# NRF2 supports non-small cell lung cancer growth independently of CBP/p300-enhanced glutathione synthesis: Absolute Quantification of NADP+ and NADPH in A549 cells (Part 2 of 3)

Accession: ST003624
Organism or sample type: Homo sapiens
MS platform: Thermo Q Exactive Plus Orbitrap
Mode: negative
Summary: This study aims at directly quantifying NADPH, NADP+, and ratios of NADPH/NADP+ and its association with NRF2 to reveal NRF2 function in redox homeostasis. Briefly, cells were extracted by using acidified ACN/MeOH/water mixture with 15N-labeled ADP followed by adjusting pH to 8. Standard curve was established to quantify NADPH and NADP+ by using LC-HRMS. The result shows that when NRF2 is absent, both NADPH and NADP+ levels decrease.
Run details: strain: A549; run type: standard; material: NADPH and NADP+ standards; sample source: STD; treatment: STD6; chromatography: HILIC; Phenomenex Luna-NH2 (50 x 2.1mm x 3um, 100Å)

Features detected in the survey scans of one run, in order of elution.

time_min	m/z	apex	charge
0.82	172.081	5.0e5	-
0.82	627.019	8.6e4	-
0.82	546.019	4.3e4	-
0.82	141.033	4.1e4	-
0.82	217.033	4.0e4	-
0.82	485.312	3.2e4	-
0.83	668.925	3.8e4	-
0.83	157.944	3.3e4	-
0.83	645.967	3.0e4	-
0.83	216.976	2.9e4	-
0.83	217.027	4.7e4	-
0.83	286.104	3.8e4	-
0.83	301.002	2.7e4	-
0.84	172.071	7.1e4	-
0.84	141.028	5.2e4	-
0.84	365.032	2.7e4	-
0.84	565.968	6.1e4	-
0.85	141.012	3.6e5	-
0.85	154.941	5.2e4	-
0.85	204.983	2.9e4	-
0.85	209.155	2.8e4	-
0.86	116.929	4.0e5	-
0.86	76.970	3.1e5	-
0.86	709.925	3.1e4	-
0.87	154.954	4.2e4	-
0.88	313.931	5.8e4	-
0.88	177.904	3.2e4	-
0.88	531.001	2.8e4	-
0.88	161.046	2.7e4	-
0.88	172.081	5.0e5	-
0.88	189.008	4.2e4	-
0.88	216.971	3.6e4	-
0.88	556.944	3.3e4	-
0.88	237.150	3.1e4	-
0.88	143.072	2.9e4	-
0.89	546.020	4.1e4	-
0.89	112.052	2.7e4	-
0.89	216.983	5.3e4	-
0.89	577.949	4.6e4	-
0.89	326.188	4.6e4	-
0.89	674.941	3.2e4	-
0.89	352.929	2.8e4	-
0.89	525.308	2.7e4	-
0.90	155.947	7.2e5	-
0.90	76.970	3.2e5	-
0.90	158.912	4.9e4	-
0.90	202.030	4.5e4	-
0.90	279.233	3.3e4	-
0.91	229.050	7.3e4	-
0.91	732.983	3.7e4	-
0.91	750.927	3.4e4	-
0.91	272.883	1.1e5	-
0.91	253.021	5.6e4	-
0.91	585.008	4.3e4	-
0.91	225.024	3.5e4	-
0.91	217.051	2.7e4	-
0.92	592.938	3.2e4	-
0.92	118.030	4.2e4	-
0.93	135.971	4.6e5	-
0.93	209.934	5.5e4	-
0.93	336.898	3.9e4	-
0.93	253.217	3.8e4	-
0.93	435.275	2.8e4	-
0.93	229.154	2.8e4	-
0.94	76.970	3.3e5	-
0.94	568.977	1.5e5	-
0.94	345.016	1.1e5	-
0.94	182.013	4.1e4	-
0.94	306.026	3.5e4	-
0.94	217.036	3.4e4	-
0.94	216.974	3.3e4	-
0.94	744.910	3.3e4	-
0.94	310.956	3.3e4	-
0.94	671.933	3.1e4	-
0.94	574.940	2.8e4	-
0.94	209.155	2.8e4	-
0.94	361.980	2.7e4	-
0.94	216.979	5.0e4	-
0.94	241.217	4.6e4	-
0.94	509.022	4.4e4	-
0.94	174.059	3.6e4	-
0.94	597.947	3.5e4	-
0.94	659.953	3.0e4	-
0.95	193.054	1.6e5	-
0.95	469.029	5.9e4	-
0.95	285.047	4.1e4	-
0.95	449.291	3.5e4	-
0.95	114.934	3.4e4	-
0.95	116.929	4.4e5	-
0.95	233.978	1.3e5	-
0.95	288.909	3.8e4	-
0.95	221.155	3.6e4	-
0.95	250.145	3.1e4	-
0.95	589.929	3.0e4	-
0.95	294.179	2.7e4	-
0.96	172.081	5.1e5	-
0.96	141.012	4.2e5	-
0.96	76.970	3.2e5	-
0.96	311.169	2.5e5	-
0.96	427.019	7.8e4	-
